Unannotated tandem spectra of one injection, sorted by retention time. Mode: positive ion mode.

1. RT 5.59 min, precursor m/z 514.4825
> 50 % | 88.1133; 413.2646; 514.4800
5–20 % | 436.8208; 479.4300; 497.4501
≤ 5 % | 117.0952; 231.1509; 233.1682; 314.8571; 454.2285; 454.3624; 479.3620; 497.3321

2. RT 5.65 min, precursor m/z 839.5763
> 50 % | 579.5338
5–20 % | 822.5478; 839.5757

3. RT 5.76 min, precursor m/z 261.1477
> 50 % | 98.9761
20–50 % | 140.0025; 160.0353
5–20 % | 99.9810; 100.0772; 140.9655; 141.0058; 141.0618; 158.9937; 159.0302; 159.9960; 191.0787; 200.0545; 200.9672; 201.0203; 201.0627; 244.1219
≤ 5 % | 140.0385

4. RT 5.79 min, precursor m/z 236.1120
> 50 % | 159.0662; 236.1129
5–20 % | 69.0331; 113.0634; 194.0883
≤ 5 % | 57.0738; 99.0434; 118.0733; 152.0768; 158.0218; 177.0884; 179.0907; 180.1386; 194.0572; 219.0921; 219.1128; 219.1276

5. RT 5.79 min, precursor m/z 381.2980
> 50 % | 381.2938
5–20 % | 172.9430; 260.9488
≤ 5 % | 88.1146; 171.0698; 214.9909; 216.9293; 238.1148; 260.9795; 298.1737; 320.9790

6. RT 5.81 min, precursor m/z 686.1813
> 50 % | 355.0690; 371.0992; 686.1868
5–20 % | 207.0295; 223.0606; 266.9984; 281.0537; 341.0175; 429.0916
≤ 5 % | 297.0788; 297.0954; 429.0687; 431.1003; 445.1084; 447.1095; 626.1168; 669.1828

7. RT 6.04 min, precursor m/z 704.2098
> 50 % | 704.2106
20–50 % | 355.0675; 371.1017
5–20 % | 223.0628; 267.0007; 281.0510; 341.0182; 429.0886; 445.1157
≤ 5 % | 73.0513; 184.0725; 207.0275; 297.0802

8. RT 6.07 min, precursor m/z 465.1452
> 50 % | 344.0164; 432.0870; 448.1210
20–50 % | 343.0161; 465.1473
5–20 % | 147.0652; 327.9833; 342.0176
≤ 5 % | 73.0488; 148.0658; 149.0624; 209.0317; 210.0277; 325.9822; 326.9864; 341.0141; 430.0898; 431.0750

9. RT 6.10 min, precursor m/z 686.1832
> 50 % | 355.0697; 371.1004; 686.1820
20–50 % | 281.0507
5–20 % | 207.0311; 223.0630; 266.9983; 297.0814; 341.0178; 429.0888
≤ 5 % | 373.0824; 447.0930; 669.1541

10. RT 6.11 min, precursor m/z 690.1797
> 50 % | 690.1748
20–50 % | 357.0674; 373.0961
5–20 % | 281.0494; 283.0482; 299.0807; 355.0722; 356.0726; 358.0680; 359.0646; 374.0992; 375.0914
≤ 5 % | 209.0322; 371.0995; 372.0960; 431.0831; 433.0897; 673.1583

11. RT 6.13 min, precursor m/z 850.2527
> 50 % | 850.2515
20–50 % | 355.0700; 371.1008; 445.1196
5–20 % | 281.0504; 341.0164; 429.0870; 503.1070; 815.2098
≤ 5 % | 207.0326; 221.0839; 223.0631; 266.9992; 297.0822; 415.0388; 519.1403; 577.1228; 790.5032

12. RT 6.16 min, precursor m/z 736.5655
> 50 % | 736.5624
5–20 % | 516.5138; 534.5244; 707.0244
≤ 5 % | 264.2729; 294.2776; 378.2728; 469.8073; 517.5103; 535.5186; 579.5295; 652.4290; 666.4511; 670.4320; 696.4225; 696.4645; 707.5307; 734.2079

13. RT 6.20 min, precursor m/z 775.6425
> 50 % | 717.5903
20–50 % | 184.0724
5–20 % | 775.6427

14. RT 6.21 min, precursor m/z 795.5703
> 50 % | 795.5675
20–50 % | 262.0504
5–20 % | 579.5336
≤ 5 % | 184.9693; 198.9712; 202.9745; 778.5699

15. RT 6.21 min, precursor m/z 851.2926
> 50 % | 355.0696; 356.0706; 371.1006; 372.1014; 816.2161
20–50 % | 281.0508; 341.0168; 429.0873; 430.0909; 445.1189; 446.1209
5–20 % | 223.0646; 266.9990; 282.0534; 297.0820; 342.0192; 504.1074; 520.1426

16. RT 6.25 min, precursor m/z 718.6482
> 50 % | 184.0728
20–50 % | 185.0756
5–20 % | 700.5831; 716.2988
≤ 5 % | 124.9993

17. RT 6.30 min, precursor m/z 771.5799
> 50 % | 582.5432
20–50 % | 580.5362; 581.5464
5–20 % | 579.5331; 728.0175; 754.5500; 754.5795
≤ 5 % | 192.0046; 728.0555

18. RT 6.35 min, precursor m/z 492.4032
> 50 % | 102.1275; 492.4008
20–50 % | 363.1738; 419.2334; 475.2965
5–20 % | 149.0227; 251.0452; 307.1096; 391.2879
≤ 5 % | 100.1121

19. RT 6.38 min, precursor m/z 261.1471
> 50 % | 98.9754
20–50 % | 99.9835; 139.9989; 159.0325; 160.0041; 160.0382; 201.0602; 244.1330
5–20 % | 102.0885; 116.9813; 191.0828; 201.0228; 244.1562
≤ 5 % | 159.9669

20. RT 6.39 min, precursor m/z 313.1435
> 50 % | 91.0553; 149.0241
20–50 % | 205.0870; 313.1392
5–20 % | 65.0400
≤ 5 % | 121.0455; 170.0816; 212.0650; 212.1353; 239.0728; 271.2195; 271.9242

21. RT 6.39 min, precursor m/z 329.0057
> 50 % | 98.9839; 329.0060
20–50 % | 174.9925; 176.9861; 250.9987; 252.9934
5–20 % | 312.3350
≤ 5 % | 80.9820; 269.1673

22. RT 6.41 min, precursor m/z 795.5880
> 50 % | 579.5350
5–20 % | 778.5594; 795.5820

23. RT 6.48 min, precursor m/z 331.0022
> 50 % | 98.9852; 314.1447; 331.0015
20–50 % | 91.0559; 149.0218; 150.0263; 176.9881; 252.9946; 254.9940
5–20 % | 92.0580; 174.9913; 205.0806; 206.0854; 271.9402; 313.1786; 313.2832
≤ 5 % | 205.0921; 262.9833

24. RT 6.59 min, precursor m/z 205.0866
> 50 % | 205.0879
20–50 % | 84.9973; 103.0071; 122.9427; 128.9575; 149.0196; 169.9657; 170.0901; 186.9999; 187.0779; 187.1157; 187.9915; 188.1330
5–20 % | 118.0852; 124.0819; 127.9554; 145.0483; 170.9717

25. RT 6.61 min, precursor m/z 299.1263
> 50 % | 130.9388; 187.0002; 299.1267
20–50 % | 96.9515; 243.0647
5–20 % | 153.0152; 156.1017
≤ 5 % | 57.0727; 91.0603; 96.0475; 180.9782; 198.1188; 282.1611

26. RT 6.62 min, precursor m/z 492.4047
> 50 % | 102.1285; 492.4042
20–50 % | 363.1729; 475.2975
5–20 % | 149.0225; 251.0466; 307.1093; 391.2837; 419.2337
≤ 5 % | 60.0855

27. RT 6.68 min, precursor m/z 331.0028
> 50 % | 98.9841; 314.1479; 331.0029
20–50 % | 91.0546; 92.0593; 149.0228; 150.0282; 174.9911; 176.9880; 252.9980
5–20 % | 80.9763; 205.0862; 206.0899; 240.0727; 254.9888; 270.8948; 271.9382; 314.2822

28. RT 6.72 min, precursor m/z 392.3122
> 50 % | 149.0232; 150.0263
5–20 % | 167.0333; 168.0369; 280.1629
≤ 5 % | 57.0721; 71.0875; 113.1327; 121.0290; 262.1521; 279.1612

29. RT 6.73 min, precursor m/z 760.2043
> 50 % | 760.2000
20–50 % | 355.0697; 371.1007
5–20 % | 223.0629; 266.9980; 281.0510; 341.0174; 429.0872; 445.1174
≤ 5 % | 207.0312; 297.0816; 373.0818; 447.0985

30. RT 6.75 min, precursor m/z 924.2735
> 50 % | 924.2686
20–50 % | 355.0697; 371.1011; 429.0884
5–20 % | 281.0504; 341.0176; 445.1194; 889.2309
≤ 5 % | 207.0315; 221.0838; 223.0627; 266.9980; 297.0821; 415.0368; 503.1045; 519.1384; 577.1243; 651.1431

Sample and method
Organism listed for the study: Homo sapiens
Project: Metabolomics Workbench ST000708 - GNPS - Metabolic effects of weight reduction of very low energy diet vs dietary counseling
